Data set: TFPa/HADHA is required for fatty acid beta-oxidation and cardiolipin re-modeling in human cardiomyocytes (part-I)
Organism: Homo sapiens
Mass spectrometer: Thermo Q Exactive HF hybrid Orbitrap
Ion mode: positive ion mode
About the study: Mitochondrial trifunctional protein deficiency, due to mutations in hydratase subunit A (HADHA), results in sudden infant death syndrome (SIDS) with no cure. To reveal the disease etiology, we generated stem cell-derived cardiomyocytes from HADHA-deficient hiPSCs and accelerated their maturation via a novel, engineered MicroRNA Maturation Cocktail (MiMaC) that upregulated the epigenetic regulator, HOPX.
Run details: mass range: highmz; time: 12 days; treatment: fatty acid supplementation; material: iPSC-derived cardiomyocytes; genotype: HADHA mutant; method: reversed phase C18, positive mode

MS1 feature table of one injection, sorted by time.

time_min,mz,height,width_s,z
6.28,1624.1710,1.3e5,3,-
6.28,1593.0956,1.0e5,2,-
6.28,1646.2388,7.9e4,2,-
6.28,1273.8532,7.4e4,4,1
6.28,1626.2054,7.3e4,2,1
6.28,1633.2615,6.6e4,2,-
6.28,1592.0913,6.4e4,2,-
6.28,1620.1200,5.9e4,4,-
6.28,1429.4750,5.4e4,4,-
6.28,1630.9745,5.3e4,4,1
6.28,1316.8533,5.0e4,5,-
6.28,1572.6328,4.7e4,3,-
6.28,1804.2671,4.2e4,1,-
6.29,1234.0103,1.7e5,3,1
6.29,1233.0701,1.0e5,3,1
6.29,1596.1251,8.2e4,5,1
6.29,1387.1076,6.8e4,2,1
6.29,1816.2599,4.7e4,1,1
6.29,1819.2723,4.7e4,6,1
6.30,1622.1339,4.1e4,3,-
6.30,1430.4750,4.0e4,2,-
6.30,1683.1018,4.4e4,2,-
6.30,1828.7737,4.4e4,6,-
6.31,1303.7957,1.7e5,4,1
6.31,1310.3109,6.7e4,2,1
6.31,1676.1041,5.9e4,4,-
6.31,1367.7676,5.9e4,2,1
6.31,1310.9014,5.8e4,4,-
6.31,1690.6176,5.7e4,2,-
6.31,1319.7635,5.4e4,3,1
6.31,1827.2638,4.7e4,3,-
6.31,1909.7600,4.5e4,1,-
6.31,1920.2502,4.4e4,2,2
6.31,1701.6108,4.3e4,2,-
6.31,1309.8096,6.9e5,3,1
6.31,1247.8354,6.5e5,5,1
6.31,1260.0331,2.0e5,3,1
6.31,1689.1118,9.5e4,3,1
6.31,1288.3306,9.1e4,2,1
6.31,1413.1249,8.3e4,4,1
6.31,1298.8187,7.9e4,2,2
6.31,1922.2549,5.3e4,2,-
6.31,1517.1681,5.2e4,5,-
6.31,1699.6089,4.9e4,2,2
6.32,1662.6193,4.3e4,2,2
6.32,1910.2685,4.3e4,2,-
6.32,1700.6022,5.9e4,3,-
6.32,1677.6181,5.6e4,3,2
6.32,1921.7564,5.5e4,2,-
6.32,1816.7743,4.2e4,5,1
6.33,1688.6091,8.1e4,3,1
6.33,1921.2469,6.2e4,3,-
6.33,1430.4938,6.2e4,3,2
6.33,1453.9746,6.1e4,3,1
6.33,1687.1130,5.7e4,2,-
6.33,1701.1060,5.4e4,3,-
6.33,1441.4783,5.2e4,4,2
6.33,1434.4777,4.6e4,3,2
6.33,1456.9743,4.2e4,4,2
6.33,1270.8603,4.1e4,4,-
6.33,1684.1005,4.1e4,2,1
6.33,1389.1252,1.9e5,3,1
6.34,1445.9809,7.2e4,3,2
6.34,1442.9816,5.9e4,5,2
6.34,1831.2723,4.9e4,5,2
6.34,1666.6246,4.8e4,3,2
6.34,1843.7685,4.7e4,4,2
6.34,1840.7673,4.5e4,4,-
6.34,1829.7740,4.1e4,4,1
6.35,1520.2276,2.2e5,4,1
6.35,1544.1929,2.0e5,4,1
6.35,1505.2012,9.8e4,4,1
6.35,1494.1879,9.2e4,3,1
6.35,1608.1749,8.4e4,2,-
6.35,1820.2878,6.1e4,2,2
6.35,1835.7726,5.5e4,4,2
6.35,1803.2983,5.1e4,3,1
6.35,1808.2700,4.3e4,5,2
6.35,1550.1856,6.2e5,4,1
6.35,1588.2688,4.8e5,3,1
6.35,1496.2368,3.8e5,3,1
6.35,1532.2172,1.6e5,4,-
6.35,1601.1590,1.3e5,5,-
6.35,1577.6539,1.2e5,5,-
6.35,1572.6613,1.1e5,4,-
6.35,1975.9357,1.0e5,5,-
6.35,1628.2413,9.1e4,4,-
6.35,1589.1548,8.4e4,6,-
6.35,1951.4534,8.1e4,5,-
6.35,1581.1280,7.0e4,2,-
6.35,1636.2259,6.8e4,3,-
6.35,1998.9497,6.0e4,4,-
6.35,1601.6318,5.9e4,5,1
6.35,1639.2654,5.8e4,3,-
6.35,1941.9431,5.0e4,5,-
6.35,1999.4405,4.8e4,4,-
6.35,1811.7718,4.7e4,6,1
6.35,1512.1558,4.6e4,8,-
6.36,1956.4479,1.8e5,5,1
6.36,1560.4070,1.1e5,4,-
6.36,1650.1953,5.8e4,2,-
6.36,1811.2886,4.5e4,2,1
6.36,1561.6579,4.1e4,3,-
6.36,1802.7924,4.9e4,2,1
6.37,1598.1300,3.2e5,5,1
6.37,1590.2660,2.3e5,3,1
6.37,1680.2865,2.2e5,3,1
6.37,1566.6654,1.6e5,4,2
6.37,1614.2670,1.6e5,4,1
6.37,1612.2378,1.6e5,3,-
6.37,1602.1923,1.5e5,4,1
6.37,1612.6893,1.3e5,4,2
6.37,1629.2398,9.4e4,4,-
6.37,1505.0997,8.5e4,5,-
6.37,1573.6554,8.0e4,4,1
6.37,1951.9464,7.9e4,5,1
6.37,1637.2284,7.2e4,3,1
6.37,1586.6393,6.9e4,4,-
6.37,1623.6734,6.3e4,4,-
6.37,1483.0995,5.9e4,4,-
6.37,1936.9453,5.8e4,4,1
6.37,1568.6635,5.5e4,4,-
6.37,1455.0763,5.2e4,4,1
6.37,1635.2035,4.9e4,4,-
6.38,1594.2246,5.2e5,3,1
6.38,1914.3701,5.0e5,3,1
6.38,1502.1899,4.9e5,3,1
6.38,1574.1545,4.8e5,5,1
6.38,1646.2464,4.8e5,4,1
6.38,1972.4453,4.5e5,3,1
6.38,1582.6546,4.4e5,4,1
6.38,1568.1939,3.7e5,4,1
6.38,1540.1680,3.7e5,4,1
6.38,1956.9494,2.5e5,4,1
6.38,1948.4460,2.4e5,3,2
6.38,1578.6550,1.7e5,5,1
6.38,1514.1530,1.5e5,5,1
6.38,1594.6475,1.5e5,5,1
6.38,1936.3358,1.5e5,4,1
6.38,1561.4127,1.4e5,3,-
6.38,1533.1330,1.3e5,5,-
6.38,1560.9369,1.2e5,3,-
6.38,1500.1386,1.2e5,4,1
6.38,1565.6438,9.9e4,5,-
6.38,1988.9321,9.9e4,5,1
6.38,1558.6592,9.6e4,3,1
6.38,1524.1606,8.6e4,7,1
6.38,1609.1740,8.1e4,5,-
6.38,1942.9443,7.7e4,4,1
6.38,1651.2078,7.3e4,3,-
6.38,1523.2598,7.3e4,3,1
6.38,1952.4456,6.4e4,4,2
6.38,1931.9431,5.5e4,3,1
6.38,1706.3033,5.4e4,3,1
6.38,1933.4450,5.2e4,3,1
6.38,1483.1154,4.9e4,4,-
6.38,1673.2641,4.5e4,4,-
6.38,1907.3758,4.4e4,2,-
6.38,1790.2848,4.1e4,3,1
6.38,1555.2238,5.7e5,5,1
6.38,1508.1392,4.4e5,4,1
6.38,1888.3539,3.3e5,3,1
6.38,1569.6470,2.5e5,4,2
6.38,1593.1263,1.5e5,5,2
6.38,1976.9365,1.4e5,4,1
6.38,1616.1944,1.1e5,5,1
6.38,1669.2316,8.9e4,5,1
6.38,1604.6401,8.3e4,5,1
6.38,1556.6403,8.2e4,4,-
6.38,1934.9416,7.2e4,2,2
6.38,1553.6539,6.6e4,4,1
6.38,1941.4260,5.1e4,3,1
6.39,1605.1360,5.9e5,5,-
6.39,1593.1387,1.8e5,5,2
6.39,1587.6362,6.8e4,6,1
6.39,1599.6632,6.1e4,4,-
6.39,1624.6683,4.9e4,5,2
6.39,1930.4042,4.1e4,4,-
6.40,1986.4303,6.7e4,2,-
6.40,1610.1850,6.7e4,4,1
6.41,1581.1262,1.7e5,2,-
6.41,1594.1170,8.4e4,2,-
6.41,1588.1739,8.3e4,2,-
6.41,1557.6504,6.5e4,3,-
6.41,1585.6416,4.1e4,6,-
6.41,1604.1309,4.7e5,5,-
6.41,1606.1402,2.8e5,6,1
6.41,1592.1295,1.2e5,4,-
6.41,1910.3355,1.2e5,4,1
6.41,1581.6438,1.2e5,5,-
6.41,1339.8799,1.1e5,5,1
6.41,1602.6326,8.4e4,1,1
6.41,1668.2314,8.2e4,5,-
6.41,1618.1025,7.1e4,3,-
6.41,1862.3386,6.1e4,3,1
6.41,1932.2974,5.4e4,2,1
6.41,1664.1944,5.2e4,6,1
6.41,1568.6411,5.1e4,2,-
6.41,1931.4259,4.9e4,4,-
6.41,1614.0853,4.7e4,2,1
6.41,1615.6251,4.7e4,4,1
6.41,1672.2598,4.1e4,4,-
6.42,1361.8645,5.1e5,4,1
6.42,1335.8507,3.7e5,4,-
6.42,1626.1120,2.0e5,3,1
6.42,1578.1139,1.8e5,2,1
6.42,1600.1032,1.2e5,2,1
6.42,1596.1216,1.0e5,3,-
6.42,1600.6355,6.1e4,2,-
6.42,1314.8677,5.4e4,4,-
6.42,1953.4204,4.2e4,1,-
6.42,1611.6607,4.1e4,5,-
6.42,1416.1444,4.3e4,3,-
6.43,1619.1120,5.9e4,4,-
6.43,1260.0329,6.6e4,2,1
6.43,1644.1237,4.7e4,2,1
6.43,1336.8546,2.9e5,4,-
6.43,1485.1463,1.8e5,7,-
6.43,1313.8635,8.1e4,5,-
6.43,1415.1428,5.1e4,3,-
6.44,1551.0763,6.0e4,3,-
6.46,1529.0955,7.6e4,4,-
6.46,1550.0766,6.3e4,3,-
6.46,1474.0549,5.9e4,3,1
6.46,1430.0949,1.0e5,3,-
6.46,1546.1200,6.7e4,4,1
6.46,1568.0952,5.7e4,3,1
6.46,1432.1011,4.6e4,3,-
6.47,1524.1413,7.1e4,3,-
6.47,1498.1242,4.2e4,3,-
6.47,1452.0749,6.5e4,3,-
6.48,1486.1583,3.1e5,7,1
6.48,1373.8670,2.6e5,3,1
6.48,1479.0950,1.7e5,3,1
6.48,1408.1135,1.5e5,3,1
6.48,1530.1148,1.3e5,6,1
6.48,1507.1275,1.3e5,6,-
6.48,1552.0904,1.0e5,3,1
6.48,1431.0978,9.9e4,3,-
6.48,1528.0883,9.0e4,4,-
6.48,1525.1442,7.8e4,3,-
6.48,1537.1640,7.7e4,2,-
6.48,1586.1889,7.6e4,3,-
6.48,1453.0783,6.8e4,3,1
6.48,1595.1209,5.1e4,3,-
6.48,1312.0642,4.8e4,2,1
6.48,1499.1337,4.1e4,3,-
6.48,1500.0690,1.3e5,3,1
6.48,1578.1081,9.7e4,3,1
6.49,1456.1103,2.6e5,3,1
6.49,1478.0901,1.6e5,3,-
6.49,1526.0816,1.4e5,2,1
6.49,1211.7481,6.2e4,8,1
6.49,1290.8487,4.1e4,2,-
6.50,1434.1281,4.4e5,4,1
6.50,1534.1564,2.8e5,3,1
6.50,1504.1015,1.9e5,3,1
6.50,1480.2027,1.6e5,2,1
6.50,1533.1450,1.4e5,4,-
6.50,1639.2421,7.6e4,1,-
6.50,1545.6684,5.2e4,2,-
6.50,1948.9661,4.8e4,1,-
6.50,1521.6596,4.5e4,1,2
6.50,1921.9372,4.5e4,2,1
6.50,1937.9683,4.3e4,1,-
6.50,1530.6334,4.2e4,2,-
6.51,1512.1742,5.0e5,4,1
6.51,1511.1632,2.5e5,6,-
6.51,1561.1954,2.0e5,3,-
6.51,1548.6801,6.2e4,1,1
6.51,1490.1609,6.2e4,4,-
6.51,1523.6773,5.9e4,2,-
6.51,1520.1242,5.5e4,5,-
6.51,1900.4687,4.8e4,2,-
6.51,1646.1600,4.4e4,1,-
6.51,1587.2159,6.8e5,2,1
6.51,1482.1234,5.7e5,3,1
6.51,1540.2220,5.1e5,7,-
6.51,1617.2675,4.3e5,2,1
6.51,1565.7354,4.1e5,3,1
6.51,1663.3508,3.3e5,3,1
6.51,1576.7308,2.9e5,3,2
6.51,1615.2477,2.5e5,2,-
6.51,1807.3952,2.0e5,4,1
6.51,1587.7338,1.8e5,4,1
6.51,1563.7246,1.6e5,2,2
6.51,1211.4421,1.4e5,2,2
6.51,1502.1570,1.4e5,4,1
6.51,1379.8767,1.4e5,4,1
6.51,1602.7493,1.4e5,6,-
6.51,1552.7302,1.2e5,5,1
6.51,1554.2046,1.2e5,2,1
6.51,1572.1232,1.1e5,2,1
6.51,1558.6894,1.1e5,3,1
6.51,1574.7191,1.1e5,3,-
6.51,1931.0184,1.1e5,2,1
6.51,1953.0173,1.0e5,2,2
6.51,1267.8606,9.6e4,4,1
6.51,1524.6833,9.2e4,2,-
6.51,1569.6830,8.2e4,2,1
6.51,1534.6695,8.0e4,2,1
6.51,1956.5066,7.9e4,3,-
6.51,1573.7269,7.7e4,4,2
6.51,1240.9222,7.5e4,2,2
6.51,1941.0048,7.3e4,2,1
6.51,1951.4945,7.2e4,2,1
6.51,1936.4797,5.7e4,2,-
6.51,1923.4754,5.3e4,3,1
6.51,1912.4589,5.2e4,2,-
6.51,1217.4182,4.4e4,3,-
6.52,1618.7912,3.6e5,6,-
6.52,1580.1851,1.9e5,4,1
6.52,1271.9910,1.3e5,6,-
6.52,1976.5327,1.0e5,2,-
6.52,1605.2751,1.0e5,2,-
6.52,1208.9320,9.4e4,3,-
6.52,1270.9811,8.8e4,2,-
6.52,1976.0251,8.5e4,2,-
6.52,1623.7531,8.0e4,3,-
6.52,1562.7218,7.7e4,3,-
6.52,1598.7305,6.9e4,3,-
6.52,1209.4365,6.0e4,6,-
6.52,1556.2442,5.7e4,3,-
6.52,1200.4455,5.5e4,2,2
6.53,1596.8066,5.3e5,4,1
6.53,1649.8532,4.4e5,5,-
6.53,1550.1462,3.8e5,5,1
6.53,1606.7891,3.7e5,6,2
6.53,1627.5576,3.7e5,5,-
6.53,1510.1576,3.2e5,7,-
6.53,1600.7479,2.8e5,4,-
6.53,1626.6081,2.7e5,5,1
6.53,1983.5842,2.4e5,4,-
6.53,1679.3373,2.3e5,5,1
6.53,1961.5894,2.3e5,3,1
6.53,1983.0786,2.2e5,5,1
6.53,1325.8682,2.2e5,4,1
6.53,1610.7368,2.1e5,4,1
6.53,1961.0795,2.0e5,3,1
6.53,1599.2546,1.8e5,2,2
6.53,1538.1873,1.7e5,6,-
6.53,1488.1662,1.4e5,7,1
6.53,1964.5268,1.4e5,3,2
6.53,1999.0657,1.3e5,2,-
6.53,1558.1751,1.3e5,3,-
6.53,1647.2717,1.3e5,2,-
6.53,1705.3498,1.1e5,4,1
6.53,1604.2008,1.1e5,5,-
6.53,1590.7543,1.1e5,6,1
6.53,1247.4729,1.0e5,6,-
6.53,1498.1619,9.6e4,3,1
6.53,1948.5673,9.1e4,4,-
6.53,1978.0279,8.5e4,2,-
6.53,1677.8243,6.2e4,4,-
6.53,1656.7720,6.1e4,2,-
6.53,1579.7450,6.0e4,6,-
6.53,1968.0475,6.0e4,4,2
6.53,1236.4654,5.6e4,3,-
6.53,1971.5846,1.7e5,5,2
6.53,1981.5722,1.2e5,5,1
6.53,1239.5003,1.2e5,4,2
6.53,1561.3039,1.1e5,3,1
6.53,1950.0965,1.1e5,2,-
6.53,1956.0414,8.4e4,3,-
6.53,1689.3579,8.3e4,3,1
6.53,1553.2377,6.3e4,4,-
6.54,1652.2859,1.7e5,2,-
6.54,1582.7906,1.6e5,5,2
6.54,1618.1718,1.1e5,3,1
6.55,1596.1929,6.3e5,4,1
6.55,1648.8495,5.7e5,5,-
6.55,1637.3383,5.4e5,5,2
6.55,1539.2194,5.4e5,7,-
6.55,1594.7881,3.4e5,6,1
6.55,1640.8010,3.4e5,6,2
6.55,1573.2581,3.3e5,5,-
6.55,1231.5160,3.0e5,5,2
6.55,1995.5919,2.8e5,4,1
6.55,1996.1006,2.5e5,4,1
6.55,1554.1789,2.5e5,4,1
6.55,1642.8115,2.3e5,5,-
6.55,1536.1729,2.2e5,6,1
6.55,1357.8931,2.2e5,5,1
6.55,1990.1347,1.9e5,4,1
6.55,1993.0694,1.7e5,5,2
6.55,1979.1350,1.3e5,4,-
6.55,1645.2853,1.3e5,5,-
6.55,1650.8504,1.2e5,4,-
6.55,1437.1415,8.3e4,6,-
6.55,1504.1744,7.9e4,4,1
6.55,1976.0960,7.4e4,5,1
6.55,1225.9807,7.0e4,5,-
6.56,1642.2996,4.9e5,5,-
6.56,1617.3020,4.0e5,2,-
6.56,1582.2784,3.9e5,5,1
6.56,1541.2301,3.8e5,6,1
6.56,1617.8018,3.2e5,6,-
6.56,1640.3239,2.4e5,4,-
6.56,1982.0857,2.3e5,4,-
6.56,1984.5965,2.3e5,5,1
